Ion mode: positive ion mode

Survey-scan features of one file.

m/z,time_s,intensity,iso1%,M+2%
140.963,3,9.0e0,-,-
453.791,4,1.0e1,-,-
262.863,5,1.1e1,-,-
182.969,5,1.9e1,-,-
258.887,5,1.6e1,-,-
154.974,5,1.0e1,-,-
246.864,5,7.1e0,-,-
107.949,6,1.1e1,-,-
126.953,6,6.6e0,-,-
145.936,7,3.7e1,-,-
142.959,7,1.0e1,-,-
101.969,7,8.1e0,-,-
100.931,7,6.1e0,-,-
111.023,8,1.7e1,-,-
139.968,8,1.5e1,-,-
102.013,8,9.1e0,-,-
112.960,9,1.1e1,-,-
236.942,10,1.0e1,-,-
140.995,10,8.6e0,-,-
111.980,10,8.0e0,-,-
186.960,11,3.8e1,-,-
117.932,13,1.9e1,-,-
118.947,13,1.2e1,-,-
107.955,13,1.2e1,-,-
135.946,14,2.2e1,-,-
118.943,14,1.1e1,-,-
137.963,15,5.1e0,-,-
303.883,17,8.5e0,-,-
102.093,17,6.1e0,-,-
145.938,18,4.4e1,-,-
143.963,18,3.3e1,-,-
236.946,19,7.1e0,-,-
138.979,19,6.1e0,-,-
112.957,19,1.4e1,-,-
158.001,20,1.2e1,-,-
258.888,21,1.9e1,-,-
158.007,21,1.6e1,-,-
159.962,22,1.1e1,-,-
142.968,22,1.1e1,-,-
111.026,23,1.0e1,-,-
117.938,23,3.1e1,-,-
186.958,23,2.7e1,-,-
101.969,24,8.1e0,-,-
163.940,24,8.1e0,-,-
130.005,24,5.1e0,-,-
184.989,25,7.1e0,-,-
111.970,25,6.1e0,-,-
263.875,26,9.1e0,-,-
107.951,27,1.8e1,-,-
100.933,27,8.1e0,-,-
142.964,27,1.4e1,-,-
143.960,29,3.0e1,-,-
135.949,30,2.1e1,-,-
130.015,30,1.0e1,-,-
117.935,31,3.0e1,-,-
159.971,32,1.0e1,-,-
118.945,32,1.6e1,-,-
145.938,34,4.1e1,-,-
258.887,35,2.0e1,-,-
102.017,35,1.0e1,-,-
186.961,36,3.2e1,-,-
184.984,36,1.1e1,-,-
115.968,36,9.1e0,-,-
102.012,36,8.1e0,-,-
126.953,36,8.1e0,-,-
135.951,37,1.7e1,-,-
124.956,37,6.1e0,-,-
130.009,37,1.3e1,-,-
111.988,37,7.1e0,-,-
142.968,38,1.8e1,-,-
117.937,38,2.5e1,-,-
139.965,38,1.4e1,-,-
263.858,38,6.0e0,-,-
145.932,39,3.8e1,-,-
129.142,41,1.2e1,-,-
146.169,41,2.9e1,-,-
185.962,42,2.1e1,-,-
256.946,42,4.2e1,-,-
411.928,42,4.1e1,-,-
132.999,42,3.7e1,-,-
610.886,42,3.1e1,-,-
272.945,42,2.6e1,-,-
529.859,42,2.3e1,-,-
130.014,42,2.2e1,-,-
244.948,42,1.8e1,-,-
567.851,42,1.5e1,-,-
301.900,43,4.3e1,-,-
445.818,43,3.3e1,-,-
123.043,43,3.2e1,-,-
116.988,43,3.0e1,-,-
105.003,43,2.9e1,-,-
451.909,43,2.8e1,-,-
152.039,43,2.6e1,-,-
263.937,43,2.5e1,-,-
328.897,43,1.6e1,-,-
678.822,43,1.4e1,-,-
901.801,43,1.4e1,-,-
110.267,43,1.3e1,-,-
153.036,43,1.9e1,-,-
233.930,43,1.9e1,-,-
703.797,43,1.7e1,-,-
117.945,44,3.1e1,-,-
996.523,47,4.4e1,-,-
1016.543,47,4.2e1,-,-
1502.300,47,3.8e1,-,-
1318.396,47,3.0e1,-,-
1246.407,48,4.2e1,-,-
1285.413,48,4.1e1,-,-
1190.440,48,4.0e1,-,-
581.937,51,3.0e1,-,-
473.850,51,1.6e1,-,-
445.029,52,2.6e1,-,-
252.982,52,2.1e1,-,-
543.136,53,3.0e1,-,-
145.049,53,1.8e1,-,-
491.178,56,4.5e1,-,-
106.049,56,1.6e1,-,-
1054.813,57,4.6e1,-,-
115.040,57,4.5e1,-,-
253.077,57,3.8e1,-,-
432.174,57,3.2e1,-,-
120.067,57,2.4e1,-,-
1190.425,57,2.0e1,-,-
136.064,57,4.0e1,-,-
740.167,57,3.7e1,-,-
219.099,57,2.5e1,-,-
448.171,58,3.5e1,-,-
397.048,58,3.3e1,-,-
337.086,58,4.0e1,-,-
370.078,58,3.6e1,28,-
294.008,58,2.6e1,-,-
368.012,59,2.6e1,-,-
157.014,59,2.2e1,-,-
397.043,60,4.4e1,-,-
838.139,60,2.4e1,-,-
530.046,60,2.2e1,-,-
210.938,60,2.0e1,-,-
890.047,60,1.9e1,-,-
350.000,60,1.1e1,-,-
576.090,61,4.8e1,38,-
834.103,61,7.9e0,-,-
306.006,61,2.6e1,-,-
141.958,61,1.8e1,-,-
463.050,61,1.8e1,-,-
934.093,61,1.1e1,-,-
429.935,61,7.1e0,-,-
836.112,62,2.5e1,-,-
143.031,62,1.0e1,-,-
141.958,63,1.8e1,-,-
189.042,63,2.1e1,-,-
230.992,63,1.9e1,-,-
501.025,63,8.1e0,-,-
324.007,64,2.8e1,-,-
247.961,64,1.7e1,-,-
289.103,64,5.1e0,-,-
205.951,65,3.0e1,-,-
127.043,65,2.8e1,-,-
159.945,65,1.1e1,-,-
120.071,65,9.1e0,-,-
205.955,65,3.5e1,-,-
264.024,65,1.8e1,-,-
359.914,65,8.1e0,-,-
101.029,65,7.1e0,-,-
276.119,66,2.4e1,-,-
321.968,66,4.2e1,-,-
486.045,66,1.7e1,-,-
278.965,66,1.6e1,-,-
114.975,66,8.1e0,-,-
476.155,67,1.3e1,-,-
396.038,67,3.5e1,-,-
131.042,67,9.4e0,-,-
363.000,68,2.7e1,-,-
101.024,68,8.1e0,-,-
145.054,68,1.5e1,-,-
440.010,68,7.7e0,-,-
161.098,68,5.1e0,-,-
219.099,69,1.2e1,-,-
111.045,69,1.2e1,-,-
259.961,70,1.4e1,-,-
113.966,71,3.0e1,-,-
175.025,71,8.1e0,-,-
169.987,72,7.2e0,-,-
126.973,72,6.1e0,-,-
145.048,73,9.1e0,-,-
154.972,73,6.1e0,-,-
148.066,73,3.7e1,-,-
259.966,74,1.7e1,-,-
338.099,74,1.2e1,-,-
142.969,74,8.1e0,-,-
143.962,75,1.7e1,-,-
116.070,75,8.1e0,-,-
281.063,75,6.6e0,-,-
133.058,75,6.1e0,-,-
157.011,75,1.3e1,-,-
128.069,75,6.1e0,-,-
145.932,76,1.5e1,-,-
276.113,76,7.9e0,-,-
382.076,76,1.7e1,-,-
136.066,77,2.9e1,-,-
396.033,77,2.7e1,-,-
275.998,78,3.4e1,-,-
139.034,78,1.2e1,-,-
308.090,78,3.6e1,-,-
115.043,78,2.2e1,-,-
101.023,78,1.6e1,-,-
129.020,78,1.4e1,-,-
182.962,79,9.5e0,-,-
319.973,79,5.1e0,-,-
186.960,79,1.5e1,-,-
148.064,80,2.3e1,-,-
261.060,80,1.9e1,-,-
465.982,80,1.2e1,-,-
128.952,81,2.9e1,-,-
113.967,81,3.4e1,-,-
158.964,82,4.6e1,-,-
233.983,82,1.1e1,-,-
185.956,82,8.1e0,-,-
134.049,82,1.2e1,-,-
601.065,82,8.1e0,-,-
130.970,83,2.8e1,-,-
464.996,83,1.6e1,-,-
115.038,83,1.6e1,-,-
112.959,83,6.1e0,-,-
203.057,83,5.8e0,-,-
113.027,83,1.8e1,-,-
286.979,83,1.2e1,-,-
128.955,84,3.2e1,-,-
123.004,84,8.6e0,-,-
140.964,84,5.1e0,-,-
195.955,84,1.1e1,-,-
175.022,84,9.1e0,-,-
123.054,85,2.3e1,-,-
157.012,85,2.0e1,-,-
307.030,85,1.8e1,-,-
302.960,85,1.3e1,-,-
451.972,85,9.1e0,-,-
139.968,86,9.1e0,-,-
117.941,86,1.2e1,-,-
361.981,87,9.1e0,-,-
314.973,87,9.1e0,-,-
285.955,87,2.1e1,-,-
145.010,87,1.7e1,-,-
308.091,88,3.8e1,-,-
465.984,88,3.3e1,-,-
143.962,88,2.0e1,-,-
212.946,88,1.0e1,-,-
320.152,88,3.4e1,-,-
329.930,88,1.4e1,-,-
447.965,88,1.4e1,-,-
155.976,88,7.1e0,-,-
464.985,89,3.6e1,-,-
123.010,89,3.0e1,-,-
148.060,89,3.0e1,-,-
407.005,89,2.2e1,-,-
115.041,90,1.1e1,-,-
287.980,90,4.3e1,-,-
215.018,90,3.0e1,-,-
175.026,90,2.5e1,-,-
104.107,90,2.0e1,-,-
485.023,90,1.0e1,-,-
591.072,90,7.1e0,-,-
335.944,91,3.5e1,-,-
451.984,91,2.3e1,-,-
141.014,91,2.2e1,-,-
433.985,91,2.0e1,-,-
514.127,91,1.0e1,-,-
116.074,91,8.1e0,-,-
117.934,91,8.1e0,-,-
227.954,92,6.1e0,-,-
402.904,92,6.1e0,-,-
175.113,92,2.2e1,-,-
114.970,92,1.1e1,-,-
142.964,93,9.1e0,-,-
143.961,94,2.6e1,-,-
116.069,94,7.1e0,-,-
117.937,95,1.7e1,-,-
135.945,95,1.0e1,-,-
131.059,95,7.1e0,-,-
643.164,95,6.2e0,-,-
130.968,96,4.4e1,12,-
200.970,96,7.1e0,-,-
274.977,96,5.1e0,-,-
275.994,96,1.6e1,-,-
544.131,97,6.1e0,-,-
113.965,97,4.4e1,-,-
211.964,98,2.9e1,-,-
120.066,98,8.1e0,-,-
256.967,98,2.3e1,-,-
187.944,98,8.5e0,-,-
102.014,98,5.3e0,-,-
104.105,99,9.8e0,-,-
213.967,99,1.2e1,-,-
152.058,99,9.1e0,-,-
205.945,99,6.1e0,-,-
229.971,100,9.1e0,-,-
140.964,100,6.1e0,-,-
187.114,101,6.1e0,-,-
145.925,102,1.0e1,-,-
118.939,103,6.1e0,-,-
322.581,104,1.7e1,-,-
127.041,104,1.3e1,-,-
131.968,104,5.1e0,-,-
128.951,104,4.0e1,-,-
156.967,104,1.3e1,-,-
143.039,104,9.1e0,-,-
118.946,105,1.0e1,-,-
148.062,105,1.3e1,-,-
259.971,105,8.1e0,-,-
114.971,106,1.6e1,-,-
163.931,106,7.1e0,-,-
131.054,106,6.1e0,-,-
145.930,107,2.0e1,-,-
141.006,107,9.1e0,-,-
111.034,107,8.4e0,-,-
115.959,107,5.1e0,-,-
143.960,107,2.5e1,-,-
117.938,107,2.2e1,-,-
118.943,108,6.3e0,-,-
163.942,108,6.1e0,-,-
172.063,108,1.3e1,-,-
186.961,109,2.9e1,-,-
139.044,109,8.1e0,-,-
106.050,109,7.1e0,-,-
385.089,110,3.1e1,-,-
538.120,110,1.9e1,-,-
391.007,110,1.0e1,-,-
115.038,110,1.0e1,-,-
102.014,110,6.7e0,-,-
113.968,111,3.6e1,-,-
129.037,111,7.0e0,-,-
539.111,112,1.1e1,-,-
241.898,112,6.1e0,-,-
229.159,112,3.5e1,-,-
416.018,113,2.9e1,-,-
213.121,113,9.1e0,-,-
137.083,113,2.6e1,-,-
524.191,113,1.7e1,-,-
119.050,114,4.2e1,-,-
355.070,114,3.2e1,-,-
322.079,114,3.0e1,-,-
219.142,114,2.3e1,-,-
143.958,114,1.3e1,-,-
219.132,114,2.4e1,-,-
379.042,114,1.3e1,-,-
102.023,114,8.1e0,-,-
241.151,115,2.9e1,-,-
115.967,115,1.8e1,-,-
279.101,115,1.3e1,-,-
170.045,116,4.6e1,-,-
186.959,117,2.0e1,-,-
139.986,117,1.4e1,-,-
158.001,117,1.3e1,-,-
141.016,117,7.1e0,-,-
130.005,118,7.8e0,-,-
100.510,119,5.9e0,-,-
121.067,119,2.5e1,-,-
104.109,119,6.1e0,-,-
143.957,121,9.8e0,-,-
325.113,121,7.4e0,-,-
117.935,122,1.3e1,-,-
116.072,122,2.8e1,-,-
115.964,123,9.1e0,-,-
130.052,124,9.1e0,-,-
111.020,125,2.0e1,-,-
186.960,126,2.9e1,-,-
139.017,126,9.0e0,-,-
112.956,126,1.2e1,-,-
261.152,127,2.6e1,-,-
130.048,127,5.9e0,-,-
102.016,128,1.2e1,-,-
232.985,128,9.3e0,-,-
189.963,128,6.1e0,-,-
153.020,128,1.6e1,-,-
112.016,128,6.1e0,-,-
159.965,129,1.5e1,-,-
139.023,129,9.1e0,-,-
117.939,129,9.1e0,-,-
111.017,129,2.1e1,-,-
114.066,130,6.2e0,-,-
111.022,133,2.5e1,-,-
268.103,134,2.6e1,-,-
304.144,134,5.1e0,-,-
111.017,135,1.8e1,-,-
236.945,135,1.1e1,-,-
348.061,135,5.1e0,-,-
186.960,135,3.4e1,-,-
269.106,135,1.5e1,-,-
355.142,135,7.1e0,-,-
351.107,136,2.3e1,-,-
241.890,136,9.1e0,-,-
208.946,136,7.1e0,-,-
160.074,137,3.3e1,-,-
151.098,137,1.6e1,-,-
143.963,137,1.6e1,-,-
158.000,137,2.4e1,-,-
268.109,137,1.8e1,-,-
112.018,137,6.1e0,-,-
297.971,138,5.1e0,-,-
120.081,139,1.0e1,-,-
102.091,139,7.1e0,-,-
